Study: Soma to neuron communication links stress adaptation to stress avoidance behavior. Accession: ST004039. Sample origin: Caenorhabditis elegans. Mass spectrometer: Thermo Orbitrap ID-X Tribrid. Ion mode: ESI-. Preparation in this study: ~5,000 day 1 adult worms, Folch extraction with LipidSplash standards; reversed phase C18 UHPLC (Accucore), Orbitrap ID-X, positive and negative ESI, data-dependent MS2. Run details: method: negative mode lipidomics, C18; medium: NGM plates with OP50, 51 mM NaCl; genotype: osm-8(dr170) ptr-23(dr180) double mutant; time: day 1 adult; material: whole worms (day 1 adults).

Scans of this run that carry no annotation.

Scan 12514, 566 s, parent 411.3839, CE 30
[59.014; 15 | 184.062; 10 | 351.294; 10 | 374.678; 11 | 411.390; 100]

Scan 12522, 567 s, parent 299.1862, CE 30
[59.014; 71 | 78.029; 22 | 78.070; 26 | 87.009; 45 | 97.066; 31 | 210.246; 28 | 215.909; 26 | 299.189; 100]

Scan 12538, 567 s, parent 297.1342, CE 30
[102.016; 100]

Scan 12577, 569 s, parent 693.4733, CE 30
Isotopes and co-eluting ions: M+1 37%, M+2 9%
[95.995; 88 | 175.694; 100 | 489.170; 93]

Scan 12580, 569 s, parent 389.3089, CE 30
[52.690; 5 | 59.014; 100 | 87.009; 11 | 104.313; 6 | 130.358; 6 | 289.884; 6]

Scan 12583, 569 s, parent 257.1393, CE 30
[57.034; 33 | 87.009; 39 | 88.056; 24 | 97.066; 31 | 113.061; 27 | 150.065; 28 | 153.092; 60 | 155.071; 28 | 204.918; 25 | 257.141; 100]

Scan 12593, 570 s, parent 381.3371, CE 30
[63.032; 85 | 67.033; 74 | 138.081; 79 | 225.934; 76 | 267.030; 100]

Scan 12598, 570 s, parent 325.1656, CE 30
[116.976; 85 | 143.174; 95 | 281.214; 100]

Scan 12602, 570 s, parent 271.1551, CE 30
[57.035; 80 | 59.014; 75 | 87.009; 97 | 97.066; 66 | 99.045; 79 | 157.951; 83 | 193.858; 63 | 213.150; 84 | 271.157; 100]

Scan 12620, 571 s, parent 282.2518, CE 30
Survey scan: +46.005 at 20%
[50.136; 8 | 55.223; 6 | 56.765; 8 | 56.819; 6 | 59.626; 6 | 81.346; 6 | 83.051; 8 | 282.252; 100]

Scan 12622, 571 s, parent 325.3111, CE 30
[77.976; 10 | 113.994; 11 | 140.111; 11 | 273.078; 11 | 281.212; 18 | 325.314; 100]

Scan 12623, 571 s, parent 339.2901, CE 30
[59.014; 7 | 339.291; 100]

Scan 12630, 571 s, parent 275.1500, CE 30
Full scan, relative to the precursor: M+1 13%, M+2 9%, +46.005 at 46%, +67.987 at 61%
[59.014; 91 | 87.009; 45 | 88.864; 29 | 99.045; 47 | 197.236; 27 | 275.152; 100]

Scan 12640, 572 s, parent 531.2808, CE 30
[59.014; 100 | 59.271; 78 | 73.670; 72 | 87.009; 75 | 87.500; 65 | 101.864; 65 | 129.796; 62]

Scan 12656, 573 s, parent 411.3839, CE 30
[59.014; 100 | 71.902; 60 | 94.873; 61 | 184.903; 61 | 223.826; 63 | 292.309; 63 | 293.279; 68]

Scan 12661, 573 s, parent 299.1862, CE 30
[59.014; 52 | 87.009; 27 | 215.792; 23 | 299.189; 100]

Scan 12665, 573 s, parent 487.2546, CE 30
[52.758; 28 | 55.878; 28 | 59.014; 100 | 97.066; 37 | 239.257; 26]

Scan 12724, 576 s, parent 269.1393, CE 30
[138.914; 75 | 269.139; 100]

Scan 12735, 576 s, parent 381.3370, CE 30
[59.013; 95 | 62.023; 100 | 84.097; 98 | 359.249; 96]

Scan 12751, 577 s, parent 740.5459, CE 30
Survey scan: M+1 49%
[152.995; 8 | 241.217; 34 | 265.217; 4 | 288.293; 100 | 289.296; 5 | 740.546; 37]

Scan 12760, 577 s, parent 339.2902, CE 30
[253.362; 6 | 339.289; 100]

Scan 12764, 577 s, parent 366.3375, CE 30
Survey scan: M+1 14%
[57.251; 15 | 116.587; 14 | 228.363; 16 | 328.193; 14 | 366.338; 100]

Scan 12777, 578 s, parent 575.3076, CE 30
[80.099; 54 | 97.067; 76 | 430.144; 61 | 557.421; 100]

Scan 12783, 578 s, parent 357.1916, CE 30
[57.035; 40 | 59.014; 100 | 87.008; 53 | 143.070; 39 | 357.189; 60]

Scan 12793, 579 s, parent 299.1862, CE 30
[59.014; 78 | 87.009; 39 | 99.045; 35 | 113.061; 28 | 206.159; 24 | 246.092; 26 | 299.189; 100]

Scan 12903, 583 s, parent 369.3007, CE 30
[59.014; 47 | 97.066; 17 | 115.067; 22 | 209.925; 20 | 369.303; 100]

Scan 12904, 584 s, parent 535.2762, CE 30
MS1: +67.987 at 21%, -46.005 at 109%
[59.014; 100 | 62.640; 31 | 65.995; 32 | 164.391; 43 | 310.457; 37 | 310.630; 31 | 432.749; 40]

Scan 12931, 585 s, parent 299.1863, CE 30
[59.014; 81 | 87.009; 58 | 217.004; 31 | 299.188; 100]

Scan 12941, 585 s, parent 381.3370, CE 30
[54.039; 96 | 85.031; 100]

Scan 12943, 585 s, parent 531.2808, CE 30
[59.014; 100 | 87.009; 50 | 91.131; 41 | 102.058; 53 | 143.474; 44 | 191.415; 39 | 319.609; 48]

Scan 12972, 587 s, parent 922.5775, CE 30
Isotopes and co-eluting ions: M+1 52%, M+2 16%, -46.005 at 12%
[113.316; 5 | 141.017; 100 | 191.035; 5]

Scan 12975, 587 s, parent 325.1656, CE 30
[55.020; 100 | 68.919; 100]

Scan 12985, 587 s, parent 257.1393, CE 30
[59.014; 24 | 70.071; 26 | 87.009; 56 | 110.135; 26 | 153.092; 62 | 155.073; 38 | 197.082; 28 | 213.113; 27 | 257.141; 100]

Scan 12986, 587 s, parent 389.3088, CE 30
[59.014; 100 | 117.923; 7 | 129.089; 5 | 184.986; 5]

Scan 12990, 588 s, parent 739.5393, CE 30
[152.996; 10 | 241.217; 42 | 242.261; 4 | 277.218; 6 | 287.286; 31 | 288.293; 100 | 697.592; 3 | 705.964; 3 | 739.535; 8]

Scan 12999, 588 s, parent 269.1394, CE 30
[225.151; 100]

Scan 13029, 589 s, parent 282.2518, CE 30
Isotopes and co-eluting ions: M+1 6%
[53.659; 5 | 97.973; 6 | 136.417; 6 | 193.415; 5 | 218.546; 7 | 282.252; 100]

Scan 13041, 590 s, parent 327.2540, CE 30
[53.017; 21 | 59.014; 58 | 117.985; 22 | 205.038; 21 | 316.250; 24 | 327.257; 100]

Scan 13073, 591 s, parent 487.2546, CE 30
[59.014; 100 | 69.802; 37 | 121.844; 36]

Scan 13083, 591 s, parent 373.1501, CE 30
[59.014; 100 | 87.009; 27 | 91.143; 14]

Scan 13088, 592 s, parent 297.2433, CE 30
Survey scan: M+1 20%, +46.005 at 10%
[59.014; 6 | 297.244; 100]

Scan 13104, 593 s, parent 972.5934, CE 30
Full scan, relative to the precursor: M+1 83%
[104.060; 4 | 141.017; 100 | 210.789; 4 | 462.802; 5]

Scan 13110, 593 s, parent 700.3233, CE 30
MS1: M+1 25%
[90.889; 89 | 105.619; 90 | 312.290; 97 | 532.391; 100]

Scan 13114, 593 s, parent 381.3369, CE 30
[92.968; 100 | 193.790; 96]

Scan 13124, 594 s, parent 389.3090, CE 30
[59.014; 100 | 87.009; 14 | 237.178; 5 | 348.174; 6]

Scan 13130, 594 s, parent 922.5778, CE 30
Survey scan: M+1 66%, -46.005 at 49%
[97.956; 8 | 141.017; 100 | 399.627; 9]

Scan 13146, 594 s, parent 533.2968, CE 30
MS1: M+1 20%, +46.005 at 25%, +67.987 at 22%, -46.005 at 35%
[59.014; 99 | 64.911; 87 | 76.056; 77 | 173.155; 91 | 389.407; 100 | 436.476; 86 | 480.313; 86]

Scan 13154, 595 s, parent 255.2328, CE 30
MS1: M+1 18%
[255.125; 1 | 255.161; 1 | 255.197; 12 | 255.232; 100 | 255.260; 1]

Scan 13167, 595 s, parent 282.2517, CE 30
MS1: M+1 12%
[52.853; 6 | 56.197; 6 | 58.638; 7 | 84.657; 6 | 116.407; 6 | 124.590; 6 | 138.503; 6 | 183.945; 6 | 218.516; 7 | 282.252; 100]

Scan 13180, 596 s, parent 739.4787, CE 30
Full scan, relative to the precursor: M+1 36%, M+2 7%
[78.661; 45 | 84.532; 46 | 101.283; 49 | 149.786; 48 | 265.219; 100 | 267.168; 50]

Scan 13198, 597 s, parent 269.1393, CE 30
[173.864; 82 | 269.141; 100]
